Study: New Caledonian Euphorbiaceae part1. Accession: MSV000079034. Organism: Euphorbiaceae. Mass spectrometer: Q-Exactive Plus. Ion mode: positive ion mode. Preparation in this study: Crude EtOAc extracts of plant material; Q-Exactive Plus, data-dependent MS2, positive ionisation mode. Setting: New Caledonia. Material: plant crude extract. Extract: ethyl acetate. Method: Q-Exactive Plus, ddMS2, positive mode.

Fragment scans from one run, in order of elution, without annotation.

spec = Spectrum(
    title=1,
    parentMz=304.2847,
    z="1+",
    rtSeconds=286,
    mass_to_charge=np.array([56.0502, 57.0706, 58.0659, 60.0451, 69.0704, 71.0862, 74.0606, 81.0703, 88.0759, 93.0702, 95.0859, 105.0702, 107.0858, 109.1014, 118.0863, 119.0858, 121.1013, 122.0812, 123.1169, 131.0854, 133.1013, 135.1168, 137.0958, 139.1117, 145.1011, 147.1167, 149.1325, 159.1169, 173.1330, 241.1946, 256.2633, 257.2668, 258.1930, 259.2051, 286.2733, 304.2843]),
    height=np.array([16, 17, 16, 66, 15, 13, 29, 36, 12, 24, 40, 14, 31, 26, 11, 17, 42, 20, 19, 10, 21, 24, 17, 11, 11, 24, 13, 17, 14, 20, 100, 16, 16, 11, 10, 86])
)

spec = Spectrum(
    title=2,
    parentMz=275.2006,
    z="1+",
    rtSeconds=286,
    mass_to_charge=np.array([55.0549, 67.0548, 69.0705, 81.0703, 83.0857, 91.0545, 93.0701, 95.0858, 97.1015, 105.0701, 107.0857, 109.1014, 119.0856, 121.1013, 123.1169, 131.0854, 133.1011, 135.1168, 145.1008, 147.1167, 149.1322, 151.1118, 159.1166, 161.1324, 173.1324, 174.1362, 179.1070, 187.1482, 193.1212, 201.1638, 205.1225, 219.1373, 229.1950, 230.1985, 257.1900, 275.2004]),
    height=np.array([3, 3, 3, 8, 3, 3, 5, 17, 5, 7, 8, 6, 9, 15, 4, 3, 20, 11, 5, 19, 3, 5, 13, 4, 34, 3, 4, 5, 3, 3, 8, 4, 100, 15, 5, 10])
)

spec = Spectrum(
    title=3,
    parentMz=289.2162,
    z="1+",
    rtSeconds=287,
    mass_to_charge=np.array([55.0549, 57.0705, 67.0549, 69.0704, 81.0703, 83.0858, 91.0546, 93.0702, 95.0859, 97.1016, 105.0700, 107.0856, 109.1013, 119.0858, 121.1013, 123.1167, 131.0853, 133.1012, 135.1169, 145.1012, 147.1168, 149.1323, 159.1165, 161.1324, 163.1482, 173.1325, 175.1480, 187.1482, 193.1224, 201.1639, 219.1380, 233.1538, 243.2107, 244.2143, 271.2055, 289.2163]),
    height=np.array([12, 6, 10, 15, 32, 13, 6, 20, 54, 8, 14, 27, 38, 21, 34, 18, 9, 25, 37, 15, 41, 25, 19, 24, 10, 36, 6, 26, 17, 10, 20, 7, 100, 16, 9, 24])
)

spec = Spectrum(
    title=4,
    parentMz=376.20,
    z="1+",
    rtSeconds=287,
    mass_to_charge=np.array([57.0705, 63.8896, 63.8932, 127.0210, 155.0158, 211.0786, 212.0820, 213.0747, 275.1612, 276.1648, 302.1344, 319.1360, 320.1392, 343.1724, 344.1761, 358.1959, 359.1990, 360.1953, 376.2020]),
    height=np.array([30, 3, 7, 4, 10, 38, 9, 3, 6, 2, 3, 18, 11, 17, 8, 100, 65, 13, 85])
)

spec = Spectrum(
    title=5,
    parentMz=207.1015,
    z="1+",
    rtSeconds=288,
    mass_to_charge=np.array([105.0700, 115.9642, 133.1012, 133.9745, 143.0855, 161.0959, 161.1317, 162.0992, 179.1065, 184.9692, 189.0908, 190.0942, 207.1013]),
    height=np.array([2, 14, 6, 4, 2, 64, 2, 5, 9, 2, 100, 10, 31])
)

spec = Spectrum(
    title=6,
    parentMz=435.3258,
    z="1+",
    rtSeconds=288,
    mass_to_charge=np.array([69.0704, 81.0703, 93.0702, 95.0858, 105.0700, 107.0857, 109.1014, 119.0856, 121.1013, 123.1169, 131.0855, 133.1011, 135.1168, 137.1322, 145.1011, 147.1166, 157.1009, 159.1166, 161.1324, 163.1480, 171.1168, 173.1323, 175.1479, 177.1637, 185.1319, 187.1478, 189.1637, 199.1478, 201.1635, 203.1792, 213.1637, 215.1793, 227.1793, 251.1788, 389.3198, 435.3251]),
    height=np.array([28, 51, 30, 95, 37, 90, 68, 62, 78, 53, 29, 59, 47, 26, 46, 56, 26, 67, 45, 37, 36, 48, 78, 35, 35, 82, 65, 37, 100, 42, 43, 59, 37, 26, 64, 84])
)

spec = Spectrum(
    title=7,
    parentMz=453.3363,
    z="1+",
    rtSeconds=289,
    mass_to_charge=np.array([69.0705, 81.0704, 93.0701, 95.0859, 105.0702, 107.0858, 109.1014, 119.0855, 121.1013, 123.1169, 133.1010, 135.1167, 137.1326, 145.1011, 147.1167, 149.1325, 151.1479, 157.1010, 159.1170, 161.1322, 163.1479, 171.1167, 173.1321, 175.1478, 177.1639, 185.1319, 187.1479, 189.1634, 199.1484, 201.1639, 203.1798, 213.1637, 215.1787, 227.1792, 389.3198, 435.3232]),
    height=np.array([27, 54, 28, 100, 28, 70, 82, 49, 66, 49, 45, 51, 37, 34, 43, 43, 18, 19, 28, 38, 35, 20, 28, 38, 34, 27, 47, 42, 19, 63, 17, 22, 26, 22, 19, 22])
)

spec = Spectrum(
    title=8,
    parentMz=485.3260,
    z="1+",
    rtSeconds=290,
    mass_to_charge=np.array([63.9661, 63.9699, 81.0704, 93.0703, 95.0859, 105.0703, 107.0858, 109.1013, 119.0857, 121.1013, 123.1169, 133.1014, 135.1170, 145.1013, 147.1171, 149.0965, 149.1327, 159.1165, 161.1325, 163.1117, 173.1329, 175.1481, 177.1275, 177.1636, 187.1481, 189.1637, 191.1431, 199.1486, 203.1436, 205.1585, 215.1436, 233.1538, 421.3116, 439.3209, 449.3018, 467.3192]),
    height=np.array([18, 19, 12, 11, 100, 10, 28, 31, 30, 24, 15, 22, 22, 12, 20, 11, 10, 16, 15, 10, 19, 18, 12, 15, 34, 17, 15, 10, 12, 24, 11, 21, 28, 13, 11, 25])
)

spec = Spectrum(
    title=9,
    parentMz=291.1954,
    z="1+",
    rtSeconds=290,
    mass_to_charge=np.array([55.0549, 57.0706, 64.0576, 67.0548, 69.0703, 79.0546, 81.0704, 83.0860, 85.0653, 93.0705, 95.0495, 95.0859, 105.0703, 107.0494, 107.0858, 109.1015, 119.0856, 121.1013, 131.0860, 133.1011, 135.0804, 135.1167, 137.0961, 145.1014, 147.0801, 147.1166, 149.0959, 163.1119, 165.0909, 171.1170, 179.1061, 207.1385, 231.1378, 245.1891, 273.1853, 291.1956]),
    height=np.array([11, 100, 27, 20, 11, 14, 23, 11, 98, 18, 16, 30, 12, 9, 26, 35, 23, 17, 18, 10, 11, 13, 28, 23, 12, 12, 9, 19, 12, 10, 12, 18, 22, 15, 15, 16])
)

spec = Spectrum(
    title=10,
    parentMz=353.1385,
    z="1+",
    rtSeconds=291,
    mass_to_charge=np.array([67.0550, 123.0442, 135.0441, 145.0648, 163.0389, 173.0597, 173.0958, 175.0753, 177.0548, 189.0546, 189.0908, 191.1067, 197.0963, 199.0755, 201.0547, 201.0907, 215.0716, 215.1067, 216.1098, 225.0909, 228.0777, 230.0939, 241.1114, 243.1016, 244.1051, 259.1227, 269.0810, 283.0968, 283.1331, 299.0913, 311.0915, 311.1280, 312.1313, 335.1270, 338.1126, 353.1385]),
    height=np.array([4, 24, 6, 6, 16, 13, 6, 6, 7, 7, 8, 5, 8, 4, 17, 10, 4, 100, 10, 10, 6, 6, 9, 68, 9, 4, 6, 6, 5, 30, 10, 38, 6, 5, 4, 85])
)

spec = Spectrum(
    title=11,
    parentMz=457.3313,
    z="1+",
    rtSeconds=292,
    mass_to_charge=np.array([69.0705, 81.0704, 83.0860, 93.0704, 95.0858, 105.0704, 107.0857, 109.1016, 119.0857, 121.1014, 123.0804, 123.1169, 131.0855, 133.1011, 135.1169, 137.1326, 145.1012, 147.1169, 149.1325, 159.1172, 161.1326, 163.1481, 171.1163, 173.1323, 175.1480, 177.1641, 185.1327, 187.1481, 189.1636, 191.1432, 191.1796, 199.1481, 201.1637, 203.1793, 215.1797, 393.3132]),
    height=np.array([30, 53, 24, 31, 100, 26, 58, 61, 61, 67, 24, 37, 26, 40, 46, 34, 32, 52, 54, 35, 47, 41, 24, 43, 57, 26, 23, 98, 34, 22, 29, 22, 66, 25, 27, 22])
)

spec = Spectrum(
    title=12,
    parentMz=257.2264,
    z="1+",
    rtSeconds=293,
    mass_to_charge=np.array([55.0548, 67.0548, 69.0704, 81.0704, 83.0860, 93.0703, 95.0859, 97.1016, 105.0702, 107.0858, 109.1014, 119.0857, 121.1013, 123.1168, 133.1012, 135.1168, 136.1201, 145.1010, 147.1167, 149.1324, 150.1358, 159.1169, 161.1324, 162.1358, 163.1479, 173.1325, 175.1481, 176.1516, 187.1480, 201.1637, 202.1671, 215.1792, 229.1949, 240.0966, 240.2680, 257.2262]),
    height=np.array([3, 7, 6, 21, 4, 9, 38, 4, 12, 16, 41, 12, 14, 10, 11, 35, 3, 6, 27, 29, 4, 8, 36, 3, 12, 9, 33, 4, 15, 38, 6, 6, 3, 4, 6, 100])
)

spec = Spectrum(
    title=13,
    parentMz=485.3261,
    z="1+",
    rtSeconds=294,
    mass_to_charge=np.array([81.0704, 93.0705, 95.0860, 105.0703, 107.0859, 109.1014, 119.0856, 121.1014, 123.1169, 133.1012, 135.1170, 145.1013, 147.1168, 149.1326, 159.1169, 161.1327, 163.1487, 173.1320, 175.1478, 183.1172, 187.1484, 189.1637, 191.1431, 199.1483, 201.1266, 203.1427, 205.1583, 215.1434, 231.1375, 233.1538, 403.3003, 421.3083, 449.3058, 467.3181, 468.3180, 485.3277]),
    height=np.array([24, 9, 70, 8, 24, 29, 34, 33, 16, 39, 26, 19, 30, 14, 24, 20, 9, 30, 38, 8, 28, 26, 8, 14, 8, 14, 15, 15, 9, 17, 8, 18, 8, 36, 14, 100])
)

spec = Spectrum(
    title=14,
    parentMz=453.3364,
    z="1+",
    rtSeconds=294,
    mass_to_charge=np.array([64.0160, 64.0198, 69.0703, 81.0705, 93.0702, 95.0860, 105.0700, 107.0856, 109.1015, 119.0857, 121.1014, 123.1170, 131.0853, 133.1013, 135.1168, 137.1322, 145.1011, 147.1168, 149.1323, 151.0754, 153.0906, 157.1008, 159.0764, 159.1163, 161.1325, 163.1484, 171.1171, 173.1328, 175.1475, 185.1320, 187.1486, 189.1638, 199.1479, 201.1639, 213.1637, 215.1795]),
    height=np.array([34, 48, 26, 52, 25, 93, 25, 72, 59, 64, 61, 44, 25, 61, 40, 29, 46, 31, 21, 100, 22, 23, 59, 47, 49, 20, 34, 40, 34, 22, 43, 35, 31, 40, 24, 23])
)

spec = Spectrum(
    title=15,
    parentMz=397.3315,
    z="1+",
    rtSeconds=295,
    mass_to_charge=np.array([55.0549, 57.0705, 67.0548, 69.0704, 71.0861, 79.0546, 81.0704, 83.0495, 83.0860, 85.1016, 93.0702, 95.0859, 97.0650, 97.1013, 98.0966, 105.0702, 107.0858, 109.1015, 111.1168, 119.0854, 121.1013, 123.1170, 131.0855, 133.1009, 135.1167, 139.1115, 147.1168, 149.1324, 153.1270, 161.1322, 163.1480, 175.1478, 189.1635, 197.1899, 211.2055, 361.3089]),
    height=np.array([14, 37, 50, 39, 35, 18, 81, 10, 29, 27, 38, 100, 11, 18, 14, 14, 39, 41, 9, 20, 50, 14, 10, 16, 35, 9, 12, 11, 9, 9, 8, 9, 9, 10, 9, 18])
)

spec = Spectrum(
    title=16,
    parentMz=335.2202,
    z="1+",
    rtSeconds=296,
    mass_to_charge=np.array([64.9203, 64.9239, 69.0704, 81.0703, 83.0497, 93.0704, 95.0859, 99.0441, 105.0699, 107.0857, 109.1014, 119.0855, 121.1011, 123.0806, 133.1012, 135.1169, 139.1117, 145.1011, 147.1165, 149.0963, 160.0518, 161.1325, 163.1479, 165.0907, 176.0468, 179.1063, 187.1481, 203.1420, 205.1581, 245.1525, 257.1900, 299.2002, 304.2630, 317.2107, 318.2138, 335.2191]),
    height=np.array([8, 19, 8, 19, 7, 5, 28, 21, 9, 9, 8, 9, 9, 15, 8, 8, 24, 7, 7, 6, 35, 6, 9, 14, 59, 9, 18, 5, 6, 17, 14, 24, 7, 100, 9, 61])
)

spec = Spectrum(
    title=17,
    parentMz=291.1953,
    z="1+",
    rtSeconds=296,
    mass_to_charge=np.array([55.0549, 57.0705, 63.9565, 67.0547, 69.0705, 71.0861, 79.0547, 81.0340, 81.0703, 91.0547, 93.0700, 95.0494, 95.0859, 99.0807, 105.0701, 107.0492, 107.0857, 109.1012, 119.0853, 121.1013, 131.0856, 133.1012, 135.0806, 141.0909, 145.1012, 147.1170, 149.0963, 151.1116, 157.1013, 175.1117, 177.0905, 179.1066, 193.1220, 245.1891, 273.1855, 291.1952]),
    height=np.array([8, 10, 16, 13, 12, 100, 10, 8, 19, 8, 13, 21, 33, 79, 12, 23, 16, 11, 12, 12, 13, 12, 10, 10, 9, 10, 11, 26, 10, 21, 15, 14, 35, 24, 9, 17])
)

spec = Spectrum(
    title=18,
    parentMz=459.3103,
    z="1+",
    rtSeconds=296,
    mass_to_charge=np.array([67.0549, 69.0704, 81.0703, 83.0860, 93.0701, 95.0858, 105.0702, 107.0856, 109.1013, 119.0856, 121.1012, 123.1165, 127.1120, 131.0853, 133.1012, 135.0804, 135.1166, 137.1324, 145.1004, 147.1161, 149.1323, 157.1008, 159.1166, 161.1322, 163.1476, 173.1321, 175.1108, 175.1483, 177.1634, 181.0578, 187.1482, 189.1635, 201.1637, 203.1793, 263.1269, 367.2975]),
    height=np.array([6, 25, 48, 24, 24, 100, 7, 50, 80, 43, 64, 33, 30, 13, 28, 12, 44, 32, 21, 30, 27, 12, 24, 28, 13, 13, 12, 12, 47, 32, 13, 18, 13, 24, 7, 6])
)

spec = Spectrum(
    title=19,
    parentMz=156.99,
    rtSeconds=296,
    mass_to_charge=np.array([74.9380, 78.9975, 92.9484, 97.0079, 106.9922, 110.0714, 115.9642, 125.0026, 133.9745, 142.0780]),
    height=np.array([30, 6, 10, 16, 35, 3, 100, 55, 23, 2])
)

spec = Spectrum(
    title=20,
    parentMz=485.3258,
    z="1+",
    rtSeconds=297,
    mass_to_charge=np.array([81.0702, 93.0703, 95.0859, 105.0698, 107.0857, 109.1013, 119.0857, 121.1014, 123.1166, 133.1011, 135.1163, 145.1015, 147.1164, 159.1171, 161.0962, 161.1327, 163.1482, 173.1328, 175.1477, 185.1326, 187.1479, 189.1634, 199.1482, 201.1283, 203.1431, 217.1592, 221.1526, 233.1540, 249.1479, 403.3022, 421.3095, 439.3223, 449.3015, 467.3154, 468.3194, 485.3269]),
    height=np.array([7, 6, 17, 7, 8, 7, 9, 11, 9, 10, 7, 5, 7, 6, 5, 7, 4, 10, 16, 5, 10, 7, 4, 6, 9, 6, 13, 4, 8, 6, 9, 12, 7, 43, 11, 100])
)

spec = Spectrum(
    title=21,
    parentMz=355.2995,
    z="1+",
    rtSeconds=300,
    mass_to_charge=np.array([55.0548, 67.0549, 69.0705, 81.0703, 93.0702, 95.0859, 97.0651, 97.1014, 105.0698, 107.0856, 109.1015, 119.0856, 121.1013, 123.1167, 133.1012, 135.1166, 137.1320, 145.1013, 147.1168, 149.1324, 159.1168, 161.1331, 163.1481, 165.0544, 173.1320, 175.1482, 177.1634, 185.1320, 187.1476, 189.1631, 201.1635, 215.1791, 217.1949, 308.8994, 337.2886, 355.2994]),
    height=np.array([17, 19, 39, 57, 32, 100, 15, 17, 23, 64, 61, 36, 63, 29, 27, 45, 17, 25, 34, 43, 35, 25, 15, 58, 26, 19, 17, 14, 24, 16, 23, 15, 17, 15, 19, 16])
)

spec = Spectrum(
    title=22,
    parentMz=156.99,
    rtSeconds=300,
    mass_to_charge=np.array([74.9380, 78.9974, 92.9484, 97.0079, 102.0915, 106.9921, 110.0714, 115.9642, 116.9716, 125.0025, 133.9745, 142.0777]),
    height=np.array([30, 5, 9, 15, 2, 32, 3, 100, 2, 49, 24, 2])
)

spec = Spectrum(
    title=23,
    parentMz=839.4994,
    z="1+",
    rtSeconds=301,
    mass_to_charge=np.array([264.0279, 296.1589, 309.1914, 395.2264, 407.2255, 408.2606, 443.2619, 455.2671, 472.2898, 514.3030, 518.2947, 519.2975, 522.3234, 557.3405, 573.3357, 601.3315, 602.3348, 627.3851, 632.3719, 632.4669, 633.3816, 645.3924, 646.4009, 712.4368, 713.4377, 728.4442, 741.4237, 795.5193, 811.5031, 812.5049, 839.4988]),
    height=np.array([1, 2, 1, 3, 1, 2, 1, 1, 3, 1, 45, 8, 1, 1, 10, 14, 2, 7, 18, 1, 5, 10, 3, 10, 4, 1, 1, 1, 26, 10, 100])
)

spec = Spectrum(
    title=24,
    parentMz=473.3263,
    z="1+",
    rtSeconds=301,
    mass_to_charge=np.array([63.9631, 69.0705, 81.0703, 83.0858, 93.0702, 95.0858, 99.0808, 105.0701, 107.0857, 109.1014, 119.0856, 121.1012, 123.1168, 127.1116, 133.1011, 135.1167, 137.1323, 145.1012, 147.1166, 149.1323, 159.1166, 161.1327, 163.1477, 171.1164, 173.1322, 175.1473, 177.1636, 183.1169, 185.1319, 187.1116, 187.1482, 189.1642, 191.1793, 203.1791, 215.1439, 409.3098]),
    height=np.array([20, 20, 44, 20, 28, 100, 12, 12, 64, 93, 23, 87, 23, 38, 34, 45, 36, 14, 29, 27, 18, 13, 15, 16, 12, 12, 70, 12, 15, 12, 11, 21, 13, 23, 14, 12])
)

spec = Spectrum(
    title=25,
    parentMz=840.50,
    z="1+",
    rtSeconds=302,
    mass_to_charge=np.array([100.1124, 296.1594, 309.1912, 372.2281, 377.2122, 395.2277, 408.2574, 443.2640, 472.2920, 473.2872, 518.2950, 519.2977, 520.3020, 522.3310, 573.3353, 574.3415, 585.3430, 601.3294, 602.3362, 627.3874, 628.3899, 632.3749, 633.3766, 634.3812, 645.3918, 646.3994, 712.4396, 713.4397, 728.4379, 736.8040, 741.4203, 811.5048, 812.5079, 813.5117, 840.5027]),
    height=np.array([1, 5, 5, 1, 1, 4, 2, 1, 4, 2, 56, 26, 2, 1, 12, 5, 4, 14, 8, 7, 4, 23, 12, 2, 11, 9, 11, 8, 1, 1, 1, 24, 23, 4, 100])
)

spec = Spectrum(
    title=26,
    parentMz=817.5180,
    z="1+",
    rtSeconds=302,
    mass_to_charge=np.array([63.9276, 84.0810, 100.1123, 101.1157, 128.1070, 129.0657, 156.1016, 225.1232, 256.1651, 308.1965, 336.1906, 407.2657, 435.2572]),
    height=np.array([3, 2, 100, 4, 5, 2, 3, 2, 12, 11, 6, 11, 4])
)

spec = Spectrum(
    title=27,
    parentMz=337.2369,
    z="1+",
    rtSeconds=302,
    mass_to_charge=np.array([64.9078, 67.0547, 69.0704, 81.0702, 85.0654, 93.0701, 95.0858, 97.0651, 105.0700, 107.0858, 109.1013, 119.0854, 121.1012, 123.1167, 133.1012, 135.1166, 145.1012, 147.1165, 149.1324, 157.1010, 159.1168, 161.1321, 163.1482, 165.0911, 173.1326, 175.1483, 185.1325, 187.1478, 199.1474, 201.1634, 213.1636, 215.1788, 227.1784, 241.1945, 255.2108, 281.2273]),
    height=np.array([23, 22, 44, 74, 35, 60, 97, 38, 35, 80, 70, 70, 100, 27, 60, 61, 47, 83, 39, 29, 58, 58, 34, 25, 45, 23, 34, 53, 53, 40, 34, 30, 27, 45, 23, 26])
)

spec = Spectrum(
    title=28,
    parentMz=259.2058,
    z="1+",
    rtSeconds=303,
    mass_to_charge=np.array([81.0704, 93.0702, 95.0859, 97.1015, 105.0702, 107.0859, 109.1014, 119.0856, 121.1013, 123.1170, 131.0855, 133.1012, 135.1167, 145.1012, 147.1169, 149.1325, 159.1171, 161.1326, 175.1482, 185.1326, 199.1481, 201.1638, 202.1672, 203.1795, 215.1795, 231.2107, 241.1950, 259.2056]),
    height=np.array([4, 4, 9, 3, 5, 5, 7, 8, 5, 6, 4, 3, 5, 4, 5, 7, 3, 3, 3, 3, 3, 100, 14, 5, 3, 8, 9, 16])
)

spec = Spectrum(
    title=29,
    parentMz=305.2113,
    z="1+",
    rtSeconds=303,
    mass_to_charge=np.array([69.0705, 81.0704, 93.0702, 95.0859, 105.0701, 107.0859, 109.1015, 111.0808, 119.0857, 121.1015, 123.0806, 123.1169, 133.1012, 135.1171, 137.0962, 139.1116, 145.1011, 147.1168, 149.0960, 149.1324, 151.1116, 159.1169, 161.1325, 163.1481, 173.1327, 175.1480, 185.1328, 199.1484, 201.1639, 202.1668, 215.1794, 229.1950, 231.2106, 241.1950, 247.1694, 259.2056]),
    height=np.array([12, 21, 23, 46, 13, 33, 28, 6, 14, 25, 8, 28, 22, 25, 9, 7, 14, 17, 9, 19, 10, 12, 17, 9, 8, 10, 10, 8, 100, 12, 6, 7, 10, 25, 12, 38])
)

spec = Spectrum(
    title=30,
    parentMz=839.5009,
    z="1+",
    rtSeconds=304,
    mass_to_charge=np.array([63.9726, 99.9136, 137.1023, 245.9756, 518.2952, 519.2991, 573.3374, 585.3344, 601.3326, 627.3830, 632.3680, 633.3837, 645.3969, 712.4404, 741.4281, 811.5079, 812.5177, 839.4995]),
    height=np.array([30, 2, 2, 2, 43, 3, 10, 2, 10, 7, 21, 3, 10, 8, 2, 26, 7, 100])
)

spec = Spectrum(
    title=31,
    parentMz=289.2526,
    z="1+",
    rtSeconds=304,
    mass_to_charge=np.array([67.0548, 69.0705, 79.0548, 81.0704, 83.0860, 93.0703, 95.0859, 97.1016, 105.0701, 107.0858, 109.1014, 111.0806, 119.0857, 121.1013, 123.1169, 125.0961, 133.1014, 135.1168, 137.1326, 139.1117, 147.1168, 149.1324, 159.1167, 161.1326, 163.1481, 164.1515, 165.1273, 173.1324, 175.1481, 187.1483, 189.1637, 201.1635, 215.1791, 231.2107, 271.2419, 289.2523]),
    height=np.array([10, 10, 5, 34, 5, 15, 34, 4, 8, 29, 29, 4, 10, 21, 27, 6, 8, 17, 8, 5, 12, 46, 5, 13, 100, 8, 6, 5, 13, 4, 8, 6, 6, 5, 12, 17])
)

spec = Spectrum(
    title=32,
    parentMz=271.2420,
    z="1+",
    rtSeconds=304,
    mass_to_charge=np.array([57.0706, 67.0549, 69.0705, 81.0704, 83.0860, 93.0703, 95.0859, 97.1014, 105.0702, 107.0858, 109.1015, 111.1172, 119.0857, 121.1014, 123.1170, 131.0856, 133.1013, 135.1169, 137.1323, 145.1011, 147.1169, 149.1325, 159.1168, 161.1325, 163.1481, 173.1325, 175.1481, 176.1513, 177.1637, 187.1482, 189.1636, 201.1637, 215.1795, 216.1825, 229.1947, 271.2419]),
    height=np.array([4, 8, 13, 32, 9, 17, 50, 5, 21, 27, 57, 4, 24, 30, 24, 7, 22, 21, 8, 13, 30, 38, 15, 37, 32, 12, 35, 5, 9, 18, 24, 30, 34, 5, 8, 100])
)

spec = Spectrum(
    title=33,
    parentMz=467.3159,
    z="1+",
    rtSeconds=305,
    mass_to_charge=np.array([81.0704, 93.0701, 95.0858, 105.0702, 107.0857, 109.1013, 119.0857, 121.1013, 123.0806, 123.1167, 133.1013, 135.1169, 137.0962, 145.1010, 147.1167, 149.1322, 157.1011, 159.1166, 161.1323, 171.1168, 173.1327, 175.1480, 177.1278, 185.1324, 187.1479, 189.1276, 191.1427, 199.1483, 201.1635, 203.1428, 213.1637, 225.1634, 227.1791, 403.3002, 421.3103, 467.3190]),
    height=np.array([36, 27, 64, 41, 57, 58, 67, 65, 34, 33, 52, 51, 29, 40, 46, 30, 27, 43, 66, 46, 55, 35, 32, 52, 65, 26, 30, 31, 31, 28, 49, 25, 28, 45, 43, 100])
)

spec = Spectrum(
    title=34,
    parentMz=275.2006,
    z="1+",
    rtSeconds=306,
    mass_to_charge=np.array([55.0550, 67.0548, 69.0705, 79.0547, 81.0704, 83.0496, 83.0860, 91.0546, 93.0702, 95.0859, 97.0652, 105.0702, 107.0493, 107.0858, 109.0651, 109.1014, 117.0701, 119.0857, 121.0650, 121.1012, 123.0806, 131.0856, 133.1012, 135.0806, 135.1167, 145.1010, 147.1168, 149.0961, 149.1321, 159.1169, 161.1321, 163.1117, 173.1324, 175.1119, 257.1898, 275.2005]),
    height=np.array([18, 23, 23, 21, 41, 22, 14, 23, 36, 35, 12, 48, 10, 30, 23, 18, 13, 41, 22, 22, 16, 31, 57, 14, 15, 28, 57, 17, 12, 29, 13, 11, 18, 10, 23, 100])
)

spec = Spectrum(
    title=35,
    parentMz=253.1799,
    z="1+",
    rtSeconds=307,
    mass_to_charge=np.array([55.0549, 67.0547, 69.0705, 81.0704, 83.0497, 83.0860, 93.0701, 95.0859, 97.0651, 97.1016, 105.0702, 107.0860, 109.1013, 111.0445, 111.0808, 111.1171, 112.1204, 119.0858, 121.1013, 123.1172, 129.0547, 133.1013, 135.1169, 137.1324, 139.0752, 147.1172, 157.0860, 159.1170, 161.1324, 162.1358, 179.1430, 189.1638, 199.1484, 207.1747, 217.1583, 235.1690]),
    height=np.array([4, 3, 20, 38, 20, 6, 7, 29, 4, 5, 30, 11, 8, 3, 10, 70, 4, 11, 15, 8, 20, 9, 12, 7, 6, 4, 10, 11, 100, 12, 17, 13, 3, 7, 9, 10])
)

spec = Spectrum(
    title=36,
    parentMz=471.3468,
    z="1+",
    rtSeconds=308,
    mass_to_charge=np.array([63.9346, 69.0703, 81.0703, 93.0703, 95.0859, 99.0810, 105.0704, 107.0859, 109.1014, 119.0859, 121.1014, 123.1167, 133.1012, 135.1170, 145.1005, 147.1165, 149.1325, 159.1170, 161.1325, 163.1114, 163.1484, 171.1168, 173.1325, 175.1481, 177.1637, 187.1480, 189.1638, 199.1482, 201.1640, 203.1430, 203.1797, 205.1586, 213.1637, 219.1741, 231.1742, 453.3338]),
    height=np.array([65, 24, 38, 16, 73, 13, 19, 49, 59, 51, 64, 26, 50, 31, 34, 37, 22, 36, 40, 30, 21, 17, 40, 38, 24, 38, 38, 16, 75, 19, 19, 100, 14, 19, 14, 16])
)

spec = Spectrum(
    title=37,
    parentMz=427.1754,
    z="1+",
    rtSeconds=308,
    mass_to_charge=np.array([159.0803, 160.0880, 163.0390, 177.0909, 187.0753, 188.0831, 205.0858, 227.0702, 281.1169, 283.1329, 291.1005, 307.0959, 309.1118, 310.1156, 321.1120, 323.1268, 325.1076, 327.1219, 335.0913, 335.1628, 345.1488, 347.1640, 349.1064, 353.1018, 363.1589, 364.1622, 365.1746, 366.1775, 373.1430, 374.1473, 381.1696, 382.1733, 391.1538, 392.1572, 409.1645, 410.1680]),
    height=np.array([4, 5, 4, 26, 10, 10, 21, 6, 6, 4, 3, 12, 23, 4, 5, 3, 4, 3, 7, 4, 11, 6, 7, 4, 100, 19, 40, 8, 13, 4, 35, 7, 65, 14, 58, 14])
)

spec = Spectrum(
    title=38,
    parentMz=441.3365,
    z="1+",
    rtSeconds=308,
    mass_to_charge=np.array([57.0706, 67.0549, 69.0705, 81.0704, 83.0860, 85.0653, 93.0701, 95.0859, 97.1015, 107.0858, 109.1014, 119.0857, 121.1013, 123.1169, 133.1012, 135.1169, 137.1324, 145.1010, 147.1167, 149.1325, 159.1168, 161.1324, 171.1169, 173.1325, 175.1480, 177.1273, 185.1322, 187.1481, 189.1275, 191.1795, 199.1480, 201.1271, 203.1792, 215.1430, 223.1324, 227.1793]),
    height=np.array([10, 9, 17, 66, 13, 13, 9, 100, 8, 15, 46, 12, 18, 46, 12, 17, 100, 9, 12, 14, 11, 9, 7, 10, 7, 10, 10, 11, 7, 8, 12, 7, 7, 19, 9, 10])
)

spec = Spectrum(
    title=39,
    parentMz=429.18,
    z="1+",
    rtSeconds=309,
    mass_to_charge=np.array([160.0869, 177.0909, 178.0942, 187.0753, 188.0806, 189.0864, 205.0857, 206.0891, 228.0733, 282.1201, 284.1359, 307.0952, 308.0995, 309.1088, 310.1149, 311.1182, 322.1151, 336.0952, 346.1518, 347.1573, 348.1675, 350.1094, 354.1052, 363.1584, 364.1621, 365.1657, 366.1773, 367.1809, 374.1465, 375.1498, 382.1727, 383.1757, 392.1570, 393.1598, 410.1676, 411.1700]),
    height=np.array([4, 18, 16, 6, 11, 6, 12, 13, 5, 5, 4, 4, 13, 10, 22, 6, 5, 6, 13, 4, 6, 7, 4, 9, 100, 34, 38, 12, 15, 5, 32, 12, 63, 26, 52, 24])
)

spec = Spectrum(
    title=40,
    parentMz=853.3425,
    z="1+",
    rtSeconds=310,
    mass_to_charge=np.array([63.9007, 63.9044, 177.0909, 187.0753, 188.0828, 205.0858, 283.1313, 309.1119, 327.1216, 337.1794, 347.1646, 363.1587, 364.1619, 365.1743, 366.1785, 367.1550, 373.1412, 381.1693, 382.1719, 383.1855, 384.1884, 391.1537, 392.1560, 409.1642, 410.1677, 427.1750, 428.1793]),
    height=np.array([7, 4, 7, 2, 2, 13, 3, 7, 4, 2, 5, 38, 6, 35, 5, 2, 5, 29, 7, 10, 3, 43, 7, 100, 17, 35, 7])
)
